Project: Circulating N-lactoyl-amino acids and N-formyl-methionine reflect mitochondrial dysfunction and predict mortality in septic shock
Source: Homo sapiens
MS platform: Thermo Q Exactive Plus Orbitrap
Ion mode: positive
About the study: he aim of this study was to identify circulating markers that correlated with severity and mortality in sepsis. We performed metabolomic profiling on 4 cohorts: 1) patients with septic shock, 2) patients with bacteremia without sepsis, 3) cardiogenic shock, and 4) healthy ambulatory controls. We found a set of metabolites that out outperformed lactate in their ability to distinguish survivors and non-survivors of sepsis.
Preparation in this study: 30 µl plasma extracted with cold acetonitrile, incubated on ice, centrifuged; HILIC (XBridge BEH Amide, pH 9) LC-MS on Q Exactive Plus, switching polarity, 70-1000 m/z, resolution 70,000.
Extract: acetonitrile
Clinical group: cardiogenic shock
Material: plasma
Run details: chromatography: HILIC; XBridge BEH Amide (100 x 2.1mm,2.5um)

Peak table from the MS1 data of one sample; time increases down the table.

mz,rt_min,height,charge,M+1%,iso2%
167.092,1.41,4.1e5,-,-,-
151.110,1.41,3.6e5,-,-,-
97.040,1.41,2.9e5,-,-,-
126.093,1.41,2.9e5,-,-,-
125.071,1.41,2.1e5,-,-,-
101.071,1.41,1.9e5,-,-,-
127.086,1.41,1.2e5,-,-,-
88.076,1.45,9.4e5,-,-,-
74.096,1.45,7.1e5,-,-,-
93.070,1.45,4.0e5,-,-,-
83.085,1.45,3.2e5,-,-,-
115.075,1.45,2.6e5,-,-,-
141.091,1.45,1.6e5,-,-,-
96.044,1.45,1.3e5,-,-,-
149.071,1.47,9.3e5,-,-,-
299.139,1.47,9.3e5,-,-,-
136.076,1.47,6.2e5,-,-,-
273.054,1.47,5.9e5,-,-,-
130.086,1.47,3.7e5,-,-,-
150.091,1.47,3.6e5,-,-,-
118.065,1.47,2.9e5,-,-,-
155.107,1.47,2.9e5,-,-,-
136.022,1.47,2.5e5,-,-,-
122.096,1.47,2.3e5,-,-,-
179.027,1.47,2.2e5,-,-,-
128.071,1.47,2.1e5,-,-,-
313.143,1.47,2.1e5,-,-,-
128.107,1.47,1.8e5,-,-,-
98.983,1.47,1.3e5,-,-,-
121.088,1.47,1.3e5,-,-,-
108.044,1.47,1.2e5,-,-,-
120.081,1.47,1.2e5,-,-,-
86.096,1.47,1.2e5,-,-,-
169.122,1.47,1.2e5,-,-,-
93.021,1.47,1.1e5,-,-,-
317.186,1.47,8.5e4,-,-,-
279.159,1.47,8.0e4,-,-,-
168.102,1.49,8.7e5,-,-,-
180.048,1.49,7.6e5,-,-,-
368.104,1.49,7.3e5,1,16,-
816.589,1.49,5.8e5,1,43,-
92.731,1.49,5.8e5,-,-,-
279.064,1.49,5.4e5,-,-,-
846.636,1.49,4.3e5,1,49,-
559.260,1.49,3.8e5,-,-,-
325.248,1.49,3.8e5,-,-,-
583.254,1.49,3.3e5,-,-,-
351.191,1.49,2.8e5,-,-,-
872.650,1.49,2.6e5,-,-,-
330.263,1.49,2.5e5,-,-,-
844.619,1.49,1.9e5,-,-,-
131.107,1.49,1.6e5,-,-,-
86.529,1.49,1.5e5,-,-,-
207.113,1.49,1.5e5,-,-,-
384.077,1.49,1.3e5,-,-,-
108.081,1.49,1.3e5,-,-,-
804.589,1.49,1.3e5,-,-,-
227.164,1.49,1.0e5,-,-,-
209.154,1.49,7.7e4,-,-,-
89.841,1.50,9.2e5,-,-,-
804.553,1.50,8.8e5,1,51,-
363.216,1.50,7.7e5,1,26,-
86.949,1.50,7.6e5,-,-,-
182.081,1.50,7.6e5,-,-,-
830.568,1.50,6.6e5,1,48,-
820.583,1.50,6.1e5,1,59,-
848.652,1.50,5.5e5,1,40,-
89.952,1.50,4.7e5,-,-,-
88.288,1.50,4.5e5,-,-,-
102.091,1.50,4.4e5,-,-,-
764.558,1.50,4.1e5,1,52,-
850.667,1.50,3.9e5,1,62,-
87.509,1.50,3.4e5,-,-,-
84.507,1.50,3.1e5,-,-,-
874.666,1.50,3.0e5,1,58,-
876.682,1.50,3.0e5,-,-,-
88.399,1.50,2.2e5,-,-,-
774.543,1.50,1.9e5,-,-,-
878.696,1.50,1.9e5,1,41,-
860.614,1.50,1.6e5,-,-,-
900.682,1.50,1.5e5,-,-,-
117.091,1.50,1.5e5,-,-,-
840.622,1.50,1.3e5,-,-,-
155.143,1.50,1.2e5,-,-,-
662.025,1.50,1.1e5,-,-,-
90.176,1.52,7.6e5,-,-,-
86.948,1.52,7.5e5,-,-,-
792.552,1.52,6.0e5,1,52,-
748.526,1.52,3.7e5,1,46,-
341.211,1.52,3.4e5,-,-,-
279.134,1.52,2.5e5,-,-,-
195.639,1.52,1.6e5,-,-,-
85.508,1.52,1.3e5,-,-,-
740.556,1.52,1.3e5,-,-,-
744.303,1.52,1.2e5,-,-,-
778.572,1.52,1.0e5,-,-,-
768.553,1.54,9.7e5,1,42,-
84.619,1.54,8.1e5,-,-,-
87.286,1.54,7.3e5,-,-,-
98.984,1.54,6.1e5,-,-,-
